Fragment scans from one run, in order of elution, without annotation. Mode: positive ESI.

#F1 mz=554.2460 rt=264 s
120.079/0.065 | 148.006/0.064 | 175.110/0.057 | 208.056/0.052 | 213.159/0.052 | 233.190/0.060 | 265.106/0.069 | 269.184/0.060 |
303.973/0.075 | 355.267/0.081 | 382.163/0.053 | 405.771/0.053 | 429.319/0.055 | 450.253/0.097 | 475.761/0.066 | 494.314/0.056 |
500.225/0.100 | 501.203/0.069 | 501.286/0.072 | 502.275/0.062 | 519.219/0.062 | 527.217/0.079 | 527.719/0.076 | 536.231/0.313 |
536.735/0.066 | 537.243/0.175 | 538.736/0.081 | 554.245/1.000

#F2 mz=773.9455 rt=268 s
86.100/0.074 | 101.068/0.090 | 126.027/0.101 | 129.101/0.090 | 130.061/0.077 | 161.070/0.074 | 270.101/0.076 | 281.183/0.081 |
332.683/0.078 | 355.263/0.073 | 450.281/0.078 | 462.264/0.378 | 463.273/0.246 | 465.300/0.070 | 478.853/0.095 | 480.279/1.000 |
480.407/0.101 | 481.284/0.113 | 482.287/0.083 | 486.281/0.078 | 490.265/0.083 | 496.270/0.114 | 498.289/0.145 | 499.295/0.089 |
516.298/0.113 | 560.395/0.080 | 631.529/0.078 | 700.195/0.074

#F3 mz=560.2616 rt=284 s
118.083/0.089 | 148.003/0.091 | 162.864/0.074 | 184.077/0.063 | 205.128/0.061 | 257.038/0.057 | 302.143/0.060 | 311.162/0.066 |
320.022/0.056 | 339.271/0.058 | 435.243/0.061 | 462.274/0.065 | 464.041/0.075 | 465.292/0.058 | 502.997/0.073 | 518.224/0.087 |
524.232/0.082 | 525.234/0.061 | 534.211/0.075 | 536.220/0.063 | 538.284/0.070 | 554.033/0.070 | 554.245/0.089 | 555.259/0.066 |
557.252/0.061 | 558.214/0.061 | 558.248/0.083 | 560.262/1.000

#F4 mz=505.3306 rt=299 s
80.950/0.105 | 99.042/0.080 | 127.090/0.138 | 162.107/0.125 | 185.168/0.084 | 186.130/0.084 | 250.125/0.071 | 262.927/0.146 |
267.117/0.069 | 268.891/0.097 | 268.943/0.092 | 278.162/0.114 | 287.957/0.095 | 298.856/0.092 | 305.008/0.075 | 336.834/0.108 |
336.870/0.127 | 344.963/0.092 | 351.149/0.099 | 407.062/0.077 | 434.994/0.073 | 444.356/0.080 | 447.260/0.084 | 480.966/0.080 |
484.246/0.092 | 490.882/0.075 | 491.257/0.075 | 505.332/1.000

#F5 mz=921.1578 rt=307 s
84.041/0.771 | 136.005/0.843 | 144.960/0.628 | 166.030/0.614 | 212.084/0.557 | 260.123/1.000 | 265.171/0.657 | 270.179/0.614 |
323.127/0.786 | 324.919/0.729 | 413.164/0.514 | 415.260/0.729 | 511.188/0.814 | 527.948/0.700 | 551.681/0.786 | 595.938/0.643 |
617.778/0.829 | 709.854/0.529 | 725.918/0.643 | 778.865/0.586 | 798.094/0.614 | 847.953/0.514 | 848.955/0.500 | 857.799/0.586 |
858.038/0.628 | 860.969/0.543 | 863.006/0.829 | 908.563/0.571

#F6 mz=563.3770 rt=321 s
84.077/0.067 | 154.941/0.079 | 159.119/0.085 | 161.136/0.092 | 183.059/0.076 | 208.972/0.061 | 223.061/0.070 | 223.100/0.061 |
252.893/0.064 | 266.221/0.086 | 270.137/0.091 | 285.147/0.064 | 297.160/0.066 | 333.079/0.070 | 338.960/0.067 | 359.000/0.076 |
412.147/0.083 | 420.176/0.063 | 421.257/0.067 | 429.242/0.069 | 449.263/0.075 | 465.259/0.064 | 465.734/0.091 | 496.996/0.064 |
515.224/0.067 | 522.691/0.061 | 561.263/0.108 | 563.375/1.000

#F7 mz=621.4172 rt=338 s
111.984/0.122 | 118.001/0.110 | 130.052/0.151 | 133.112/0.120 | 136.077/0.112 | 231.092/0.110 | 233.971/0.191 | 257.195/0.124 |
260.043/0.187 | 307.944/0.134 | 325.016/0.100 | 348.988/0.167 | 380.979/0.129 | 384.152/0.124 | 410.800/0.122 | 411.038/0.108 |
423.324/0.120 | 454.783/0.144 | 459.876/0.223 | 472.973/0.170 | 477.976/0.103 | 479.811/0.196 | 482.825/0.108 | 504.853/0.129 |
516.375/0.134 | 563.025/0.100 | 573.016/0.112 | 621.418/1.000

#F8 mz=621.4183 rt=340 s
100.950/0.122 | 205.037/0.091 | 216.914/0.085 | 224.927/0.095 | 243.130/0.093 | 256.866/0.085 | 274.826/0.145 | 282.956/0.087 |
291.035/0.104 | 358.142/0.108 | 361.800/0.085 | 362.152/0.087 | 372.956/0.087 | 377.210/0.091 | 379.030/0.108 | 402.989/0.129 |
403.133/0.089 | 403.297/0.106 | 445.035/0.095 | 450.765/0.145 | 462.882/0.116 | 465.460/0.166 | 467.753/0.135 | 479.098/0.098 |
540.025/0.098 | 541.046/0.100 | 568.230/0.085 | 621.418/1.000

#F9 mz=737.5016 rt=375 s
117.997/0.101 | 138.825/0.083 | 167.980/0.075 | 169.095/0.073 | 184.071/0.245 | 191.984/0.094 | 305.039/0.088 | 323.077/0.079 |
405.211/0.073 | 422.106/0.073 | 425.232/0.075 | 437.193/0.174 | 439.191/0.079 | 459.181/0.075 | 460.784/0.073 | 504.840/0.071 |
516.204/0.084 | 545.170/0.078 | 559.126/0.075 | 589.247/0.103 | 647.015/0.101 | 668.940/0.073 | 681.165/0.075 | 695.995/0.083 |
696.047/0.073 | 703.467/0.078 | 712.846/0.071 | 737.501/1.000

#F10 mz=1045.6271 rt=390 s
75.093/0.077 | 103.867/0.072 | 184.073/0.440 | 184.104/0.056 | 185.075/0.102 | 186.089/0.055 | 337.268/0.053 | 355.206/0.054 |
361.270/0.153 | 392.239/0.076 | 477.901/0.064 | 481.219/0.050 | 503.340/0.055 | 520.340/1.000 | 521.342/0.263 | 522.349/0.082 |
523.673/0.050 | 541.920/0.051 | 542.318/0.265 | 542.392/0.053 | 543.317/0.052 | 544.336/0.157 | 545.349/0.093 | 546.283/0.054 |
590.314/0.065 | 591.320/0.065 | 592.329/0.051 | 948.075/0.054

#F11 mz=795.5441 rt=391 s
146.982/0.142 | 184.073/0.107 | 202.112/0.137 | 385.270/0.097 | 406.023/0.116 | 483.248/0.133 | 504.192/0.107 | 512.137/0.197 |
524.264/0.100 | 531.255/0.140 | 541.846/0.107 | 543.318/0.121 | 562.147/0.107 | 566.378/0.140 | 571.422/0.173 | 574.329/0.097 |
590.308/0.104 | 591.346/0.145 | 636.148/0.104 | 692.924/0.135 | 705.243/0.102 | 711.438/0.118 | 712.605/0.135 | 736.194/0.154 |
779.170/0.161 | 790.972/0.109 | 792.611/0.121 | 795.540/1.000

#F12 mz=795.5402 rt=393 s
68.911/0.107 | 132.036/0.127 | 141.012/0.135 | 148.829/0.111 | 179.973/0.105 | 184.071/0.205 | 218.900/0.098 | 233.166/0.096 |
349.095/0.109 | 351.998/0.109 | 386.317/0.114 | 466.034/0.122 | 478.292/0.100 | 480.211/0.109 | 497.182/0.116 | 520.352/0.138 |
521.201/0.114 | 524.246/0.111 | 531.249/0.107 | 542.322/0.111 | 568.376/0.105 | 590.323/0.253 | 606.578/0.098 | 608.014/0.124 |
645.119/0.094 | 717.166/0.103 | 789.312/0.118 | 795.542/1.000

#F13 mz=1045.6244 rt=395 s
104.107/0.064 | 126.092/0.020 | 184.073/0.033 | 258.142/0.022 | 502.288/0.030 | 502.333/0.025 | 503.328/0.028 | 520.339/1.000 |
520.430/0.022 | 521.343/0.265 | 522.347/0.076 | 523.352/0.024 | 524.282/0.023 | 525.266/0.021 | 526.294/0.034 | 542.321/0.090 |
543.316/0.063 | 544.338/0.169 | 544.450/0.020 | 545.346/0.094 | 548.273/0.028 | 549.286/0.024 | 568.342/0.060 | 568.411/0.020 |
569.340/0.058 | 1040.694/0.024

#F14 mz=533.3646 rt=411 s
104.108/0.082 | 133.068/0.097 | 139.076/0.086 | 146.987/0.113 | 171.135/0.105 | 184.073/0.222 | 209.070/0.078 | 226.049/0.074 |
277.161/0.088 | 283.046/0.084 | 309.275/0.090 | 358.096/0.101 | 371.157/0.107 | 382.821/0.084 | 405.163/0.082 | 415.888/0.086 |
422.179/0.088 | 432.208/0.076 | 459.246/0.084 | 461.243/0.117 | 477.228/0.074 | 483.061/0.080 | 486.264/0.096 | 486.900/0.096 |
519.265/0.099 | 531.274/0.082 | 531.366/0.080 | 533.365/1.000

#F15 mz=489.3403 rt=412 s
184.066/0.138 | 184.979/0.092 | 209.121/0.148 | 214.112/0.136 | 323.813/0.090 | 325.787/0.131 | 357.186/0.083 | 371.161/0.070 |
373.141/0.121 | 378.218/0.134 | 379.042/0.078 | 380.878/0.121 | 398.048/0.121 | 401.179/0.090 | 402.159/0.131 | 403.161/0.078 |
412.878/0.112 | 419.121/0.121 | 419.184/0.182 | 420.177/0.095 | 437.123/0.121 | 437.190/0.141 | 439.199/0.090 | 465.524/0.151 |
472.191/0.177 | 482.152/0.095 | 487.330/0.085 | 489.337/1.000

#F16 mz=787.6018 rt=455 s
98.983/0.067 | 125.001/0.074 | 146.981/0.131 | 155.149/0.059 | 162.048/0.058 | 166.066/0.071 | 184.020/0.061 | 184.073/1.000 |
185.078/0.094 | 200.950/0.071 | 209.142/0.069 | 254.997/0.053 | 269.204/0.061 | 281.250/0.070 | 312.995/0.058 | 315.282/0.054 |
328.189/0.105 | 345.269/0.074 | 482.248/0.067 | 502.320/0.068 | 546.279/0.056 | 546.339/0.061 | 546.767/0.055 | 578.540/0.054 |
600.503/0.075 | 603.001/0.059 | 680.039/0.061 | 724.495/0.086

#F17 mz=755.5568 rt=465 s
91.059/0.049 | 111.119/0.065 | 123.115/0.054 | 124.997/0.058 | 148.011/0.061 | 184.073/1.000 | 184.112/0.077 | 185.139/0.061 |
215.155/0.044 | 216.165/0.045 | 233.176/0.053 | 251.199/0.047 | 305.070/0.065 | 307.300/0.056 | 310.234/0.053 | 325.286/0.044 |
367.307/0.055 | 385.178/0.052 | 478.327/0.053 | 504.358/0.062 | 553.243/0.049 | 573.497/0.053 | 613.548/0.200 | 614.527/0.050 |
614.616/0.048 | 662.355/0.049 | 688.964/0.049 | 752.520/0.050

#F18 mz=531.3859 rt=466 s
81.068/0.142 | 115.066/0.116 | 143.009/0.123 | 169.007/0.118 | 185.114/0.133 | 187.951/0.183 | 199.080/0.154 | 216.914/0.111 |
248.243/0.072 | 250.805/0.075 | 273.845/0.130 | 304.071/0.084 | 309.975/0.084 | 321.147/0.077 | 327.188/0.176 | 331.239/0.072 |
438.238/0.111 | 447.008/0.077 | 448.101/0.113 | 454.147/0.094 | 469.336/0.089 | 471.328/0.075 | 473.324/0.084 | 516.244/0.099 |
524.283/0.070 | 528.310/0.092 | 529.407/0.082 | 531.386/1.000

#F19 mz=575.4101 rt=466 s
97.099/0.176 | 123.086/0.073 | 135.115/0.120 | 163.011/0.109 | 164.933/0.122 | 167.069/0.107 | 191.043/0.096 | 196.057/0.073 |
210.114/0.120 | 214.904/0.124 | 243.083/0.078 | 279.193/0.078 | 301.204/0.102 | 303.188/0.144 | 321.207/0.084 | 340.081/0.087 |
343.215/0.098 | 371.268/0.071 | 401.024/0.096 | 413.209/0.082 | 445.278/0.071 | 446.268/0.142 | 449.259/0.078 | 485.313/0.082 |
489.311/0.078 | 560.161/0.140 | 564.096/0.089 | 575.412/1.000

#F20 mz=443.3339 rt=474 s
142.949/0.085 | 145.046/0.086 | 156.039/0.089 | 163.016/0.075 | 180.988/0.120 | 201.161/0.080 | 231.215/0.094 | 241.996/0.067 |
250.317/0.044 | 259.088/0.057 | 271.963/0.070 | 282.712/0.085 | 291.231/0.078 | 307.198/0.073 | 317.102/0.080 | 318.896/0.101 |
329.212/0.091 | 338.331/0.072 | 339.231/0.072 | 349.170/0.054 | 372.161/0.065 | 385.243/0.041 | 391.311/0.059 | 400.228/0.047 |
400.765/0.085 | 411.243/0.044 | 441.278/0.093 | 443.334/1.000

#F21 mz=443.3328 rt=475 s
88.072/0.059 | 121.065/0.066 | 145.096/0.036 | 163.019/0.072 | 176.991/0.059 | 211.144/0.071 | 229.128/0.063 | 243.142/0.030 |
261.079/0.074 | 272.898/0.047 | 289.172/0.072 | 294.807/0.050 | 310.037/0.056 | 340.994/0.054 | 347.144/0.044 | 349.199/0.030 |
357.235/0.053 | 364.091/0.032 | 385.189/0.048 | 388.167/0.059 | 399.108/0.040 | 400.232/0.035 | 435.931/0.053 | 441.143/0.030 |
441.300/0.115 | 443.334/1.000

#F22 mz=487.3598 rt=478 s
82.942/0.114 | 118.085/0.095 | 128.085/0.189 | 173.091/0.091 | 180.908/0.106 | 192.053/0.081 | 212.050/0.097 | 241.187/0.068 |
258.108/0.072 | 267.130/0.061 | 281.137/0.142 | 348.094/0.083 | 361.128/0.102 | 367.199/0.138 | 367.925/0.061 | 368.196/0.057 |
369.192/0.112 | 371.161/0.121 | 405.299/0.081 | 415.196/0.123 | 466.426/0.097 | 471.359/0.076 | 479.276/0.127 | 485.209/0.059 |
487.362/1.000

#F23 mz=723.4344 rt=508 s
102.046/0.149 | 128.134/0.116 | 140.069/0.125 | 149.125/0.153 | 171.120/0.144 | 196.013/0.104 | 208.039/0.109 | 287.286/0.106 |
299.265/0.125 | 328.228/0.149 | 330.284/0.141 | 371.257/0.111 | 373.213/1.000 | 374.217/0.354 | 375.233/0.104 | 378.342/0.113 |
393.367/0.144 | 394.310/0.144 | 395.164/0.125 | 395.404/0.123 | 397.169/0.106 | 405.223/0.137 | 410.217/0.106 | 471.544/0.111 |
544.483/0.120 | 578.574/0.130 | 580.550/0.134 | 706.385/0.116

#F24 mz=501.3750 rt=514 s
104.109/0.070 | 135.078/0.057 | 185.073/0.060 | 186.784/0.042 | 216.048/0.045 | 256.265/0.057 | 284.017/0.060 | 318.974/0.044 |
357.281/0.050 | 359.297/0.037 | 385.259/0.052 | 386.204/0.059 | 401.144/0.057 | 414.086/0.034 | 419.374/0.038 | 422.224/0.047 |
426.315/0.052 | 441.331/0.047 | 443.112/0.058 | 443.920/0.036 | 457.275/0.044 | 466.387/0.042 | 495.668/0.036 | 498.305/0.033 |
499.184/0.047 | 501.375/1.000

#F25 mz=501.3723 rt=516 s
142.935/0.104 | 161.131/0.145 | 221.076/0.113 | 225.001/0.101 | 235.098/0.113 | 258.267/0.065 | 271.161/0.088 | 319.301/0.060 |
333.162/0.113 | 349.214/0.120 | 353.197/0.074 | 357.235/0.104 | 373.217/0.129 | 385.134/0.071 | 399.215/0.099 | 441.289/0.081 |
443.325/0.076 | 444.133/0.164 | 447.361/0.111 | 451.740/0.104 | 452.746/0.071 | 457.283/0.106 | 484.307/0.108 | 499.348/0.092 |
499.534/0.069 | 501.373/1.000

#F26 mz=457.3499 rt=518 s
109.108/0.100 | 111.045/0.134 | 122.058/0.161 | 123.121/0.128 | 165.086/0.132 | 187.009/0.077 | 239.083/0.067 | 242.284/0.094 |
325.199/0.110 | 337.195/0.122 | 343.219/0.065 | 345.199/0.089 | 345.251/0.057 | 348.364/0.075 | 351.376/0.108 | 381.084/0.091 |
400.304/0.081 | 413.265/0.100 | 419.121/0.102 | 419.378/0.110 | 455.181/0.085 | 455.253/0.085 | 457.347/1.000

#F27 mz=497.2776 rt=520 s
140.067/0.371 | 167.038/0.095 | 170.032/0.104 | 197.013/0.147 | 197.155/0.130 | 219.133/0.125 | 235.091/0.113 | 245.151/0.104 |
268.271/0.111 | 295.145/0.092 | 299.261/0.111 | 313.181/0.130 | 328.062/0.095 | 343.215/0.113 | 352.215/0.111 | 357.141/0.106 |
364.178/0.123 | 373.743/0.099 | 378.303/0.087 | 379.309/0.085 | 439.870/0.142 | 441.215/0.634 | 442.212/0.130 | 447.096/0.095 |
479.389/0.083 | 495.322/0.087 | 495.411/0.104 | 497.283/1.000

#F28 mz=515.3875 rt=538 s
102.968/0.128 | 109.100/0.070 | 118.085/0.115 | 167.020/0.067 | 184.887/0.090 | 217.101/0.128 | 219.203/0.067 | 226.877/0.065 |
227.024/0.106 | 240.120/0.072 | 263.823/0.106 | 275.011/0.085 | 322.873/0.081 | 338.883/0.070 | 340.745/0.079 | 370.227/0.061 |
373.985/0.052 | 439.287/0.108 | 448.745/0.076 | 469.310/0.124 | 512.308/0.076 | 512.367/0.101 | 513.335/0.097 | 513.370/0.101 |
515.393/1.000

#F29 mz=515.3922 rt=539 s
127.041/0.054 | 160.033/0.115 | 195.123/0.064 | 201.076/0.083 | 241.143/0.079 | 256.259/0.195 | 261.108/0.074 | 261.147/0.079 |
263.962/0.077 | 284.821/0.077 | 296.161/0.084 | 299.168/0.074 | 301.780/0.051 | 311.313/0.089 | 331.199/0.094 | 335.277/0.056 |
351.331/0.051 | 370.185/0.076 | 373.155/0.049 | 379.177/0.051 | 391.114/0.052 | 439.979/0.054 | 467.344/0.059 | 473.202/0.071 |
474.856/0.084 | 504.331/0.094 | 512.371/0.056 | 515.387/1.000

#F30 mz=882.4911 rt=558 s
133.084/0.133 | 175.150/0.135 | 239.741/0.164 | 245.229/0.166 | 283.012/0.140 | 284.008/0.186 | 284.996/0.120 | 285.949/0.133 |
304.979/0.125 | 305.978/1.000 | 306.978/0.154 | 321.339/0.123 | 341.306/0.130 | 351.171/0.157 | 391.330/0.123 | 457.049/0.140 |
500.303/0.128 | 585.637/0.125 | 603.547/0.120 | 627.531/0.289 | 627.639/0.171 | 628.261/0.135 | 755.542/0.137 | 763.502/0.140 |
782.555/0.120 | 862.474/0.128 | 879.569/0.171 | 882.487/0.773

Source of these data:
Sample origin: Mus musculus
MS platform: maXis
Preparation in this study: Tissue and swab extracts in ethanol-water (9:1) or methanol-water (1:1) with sulfa drug internal standards; reverse phase C18 LC-MS, ESI positive, maXis impact HD QTOF.
This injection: genotype: germ free; method: extraction ethanol-water (9:1); C18 positive ESI; health: healthy; extract: ethanol-water (9:1); sex: female
Title: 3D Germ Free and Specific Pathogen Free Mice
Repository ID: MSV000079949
